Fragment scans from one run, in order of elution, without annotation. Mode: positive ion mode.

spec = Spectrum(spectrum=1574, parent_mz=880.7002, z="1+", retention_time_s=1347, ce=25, mass_to_charge=[183.2043, 284.8115, 342.3142, 353.3742, 397.3829, 468.3112, 492.0593, 842.9716, 878.7003], intensity=[29, 27, 25, 30, 50, 28, 27, 25, 100])

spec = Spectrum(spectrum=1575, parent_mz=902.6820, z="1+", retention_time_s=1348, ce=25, mass_to_charge=[118.0785, 150.9949, 152.1120, 162.0418, 200.0948, 215.1911, 234.7656, 304.2060, 319.0683, 339.3613, 357.9172, 407.3821, 504.2269, 652.1019, 676.1867, 707.4297, 791.0467, 824.6838, 862.8220, 902.6815], intensity=[3, 3, 3, 3, 3, 3, 3, 3, 3, 3, 3, 3, 3, 3, 3, 3, 4, 4, 3, 100])

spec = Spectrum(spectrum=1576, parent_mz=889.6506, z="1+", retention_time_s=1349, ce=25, mass_to_charge=[121.9355, 195.2376, 205.0281, 376.0348, 638.5054, 738.0098, 823.8831, 889.6488], intensity=[3, 3, 4, 3, 3, 4, 3, 100])

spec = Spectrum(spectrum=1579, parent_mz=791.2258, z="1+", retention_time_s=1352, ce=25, mass_to_charge=[115.8968, 121.0276, 121.0585, 203.0201, 213.0539, 409.0986, 457.2217, 689.3892, 694.8280, 697.1837, 789.2092, 789.6143, 791.2241], intensity=[7, 100, 6, 7, 22, 9, 7, 7, 6, 14, 14, 39, 72])

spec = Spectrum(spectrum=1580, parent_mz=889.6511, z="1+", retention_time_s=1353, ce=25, mass_to_charge=[134.0153, 149.8462, 297.3098, 395.1384, 458.9855, 484.3979, 492.8396, 662.3640, 741.6708, 756.3317, 876.2561, 880.8916, 889.6501], intensity=[5, 5, 5, 5, 6, 6, 6, 7, 6, 7, 6, 7, 100])

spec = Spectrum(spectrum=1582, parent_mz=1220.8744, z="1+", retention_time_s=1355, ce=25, mass_to_charge=[101.1238, 121.1530, 122.0079, 149.8099, 160.8111, 210.2232, 337.2727, 338.9638, 386.7973, 389.2761, 579.1635, 599.4977, 617.5076, 685.1890, 890.3568, 901.5393, 925.1766, 1081.8088, 1129.8600], intensity=[15, 17, 16, 16, 18, 17, 100, 18, 18, 22, 17, 35, 56, 21, 18, 20, 20, 23, 40])

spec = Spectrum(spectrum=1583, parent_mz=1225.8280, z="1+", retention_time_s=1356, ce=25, mass_to_charge=[116.0390, 122.1362, 226.2837, 229.2900, 328.3922, 428.1173, 450.1873, 468.4712, 652.3285, 655.0369, 705.5338, 945.5942, 1129.9071, 1137.0065, 1161.8909, 1185.5681, 1225.8289], intensity=[2, 2, 2, 2, 2, 2, 2, 2, 2, 2, 2, 8, 3, 2, 2, 2, 100])

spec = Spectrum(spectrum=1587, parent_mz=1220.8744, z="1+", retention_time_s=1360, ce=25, mass_to_charge=[162.0540, 171.0095, 172.1094, 269.1725, 322.2340, 337.2702, 339.2874, 433.7726, 442.0915, 473.3972, 599.5001, 617.5089, 674.9086, 715.7028, 866.0447, 932.6339, 966.4841, 1108.0215, 1192.5291, 1206.5424], intensity=[26, 30, 26, 29, 31, 100, 50, 33, 28, 30, 46, 57, 28, 33, 28, 35, 28, 26, 30, 30])

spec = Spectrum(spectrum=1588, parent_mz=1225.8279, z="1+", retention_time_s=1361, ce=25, mass_to_charge=[212.9813, 225.8141, 245.0358, 393.3396, 426.9073, 455.2827, 529.4717, 580.2856, 607.0397, 765.2054, 945.5927, 1027.3977, 1090.9893, 1106.6569, 1129.9305, 1225.8264], intensity=[3, 3, 3, 3, 3, 3, 3, 3, 3, 3, 3, 3, 3, 5, 5, 100])

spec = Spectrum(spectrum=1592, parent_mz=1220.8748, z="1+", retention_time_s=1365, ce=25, mass_to_charge=[121.1100, 306.3831, 337.2699, 446.3133, 545.3085, 556.1419, 636.7679, 747.9200, 761.4490, 1129.8698], intensity=[30, 32, 100, 34, 48, 32, 35, 34, 46, 86])

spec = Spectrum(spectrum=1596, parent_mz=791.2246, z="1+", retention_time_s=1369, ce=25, mass_to_charge=[110.9554, 121.0278, 213.0534, 302.9650, 315.2376, 369.3690, 406.2241, 409.1076, 497.8187, 616.3499, 697.1788, 789.2120, 791.2260], intensity=[7, 100, 31, 7, 6, 6, 8, 8, 7, 8, 9, 12, 60])

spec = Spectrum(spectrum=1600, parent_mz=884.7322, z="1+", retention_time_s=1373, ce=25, mass_to_charge=[121.0281, 177.9737, 213.0535, 218.7905, 282.2726, 282.2968, 334.1605, 393.2937, 397.3818, 398.1607, 415.1989, 522.2375, 545.6648, 668.9970, 707.6928, 739.1535], intensity=[80, 22, 100, 20, 20, 20, 24, 23, 34, 21, 21, 22, 27, 25, 22, 23])

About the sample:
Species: Hevea confusa
Instrument: Thermo LTQ XL
Material: latex
Method: positive mode, reversed phase C18
Sample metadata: species: H. confusa; chromatography: Reversed phase; CERI L-column3 C18 Metal-Free column (100 x 2mm, 2µm); sample source: Latex
Study: Comprehensive lipidomic analysis of six Hevea species and varieties related to latex biosynthesis
Repository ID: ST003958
